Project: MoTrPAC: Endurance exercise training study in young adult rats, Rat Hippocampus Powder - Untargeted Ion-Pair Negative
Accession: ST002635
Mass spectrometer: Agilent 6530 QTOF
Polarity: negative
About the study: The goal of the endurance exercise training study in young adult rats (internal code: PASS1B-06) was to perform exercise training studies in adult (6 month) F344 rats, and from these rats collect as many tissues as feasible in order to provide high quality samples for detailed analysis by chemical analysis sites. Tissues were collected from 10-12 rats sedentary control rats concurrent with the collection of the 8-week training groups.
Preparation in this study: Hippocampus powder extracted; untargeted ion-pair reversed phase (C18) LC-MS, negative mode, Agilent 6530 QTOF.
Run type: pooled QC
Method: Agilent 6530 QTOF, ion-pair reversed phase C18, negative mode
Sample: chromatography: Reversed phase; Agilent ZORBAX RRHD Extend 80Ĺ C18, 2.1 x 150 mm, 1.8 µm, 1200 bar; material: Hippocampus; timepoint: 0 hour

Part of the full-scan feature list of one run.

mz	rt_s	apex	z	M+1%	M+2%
1083.025	1011	1.9e3	2	134	-
484.277	1011	1.4e3	-	-	-
867.588	1011	1.3e3	-	-	-
810.491	1011	1.2e3	-	-	-
577.375	1012	1.0e3	-	-	-
768.525	1013	1.6e3	-	-	-
847.569	1013	1.3e3	-	-	-
112.986	1013	1.2e3	-	-	-
915.529	1013	1.2e3	1	59	-
820.559	1014	1.6e3	-	-	-
742.650	1014	1.5e3	-	-	-
928.537	1014	1.4e3	-	-	-
1094.013	1014	1.2e3	2	85	-
610.408	1014	9.9e2	-	-	-
1039.523	1014	9.7e2	-	-	-
495.301	1015	1.2e3	-	-	-
923.867	1015	1.0e3	-	-	-
1054.226	1016	2.0e3	1	44	-
762.535	1016	1.6e3	-	-	-
1048.469	1016	1.3e3	-	-	-
903.467	1016	1.3e3	2	129	-
838.560	1016	1.3e3	1	61	-
1060.501	1016	1.2e3	2	107	-
797.558	1016	1.2e3	-	-	-
863.621	1016	1.1e3	-	-	-
904.527	1016	1.1e3	-	-	-
859.533	1016	1.1e3	-	-	-
1018.012	1017	3.1e3	2	129	-
819.581	1017	2.8e3	1	50	-
547.396	1017	1.9e3	1	45	-
613.384	1017	1.8e3	-	-	-
871.577	1017	1.4e3	-	-	-
1020.514	1017	1.2e3	-	-	-
874.582	1017	1.1e3	-	-	-
847.559	1018	1.6e3	-	-	-
463.290	1018	1.3e3	-	-	-
706.550	1019	1.3e3	-	-	-
904.472	1019	1.1e3	-	-	-
830.519	1019	1.1e3	1	60	-
529.274	1020	4.4e3	1	25	-
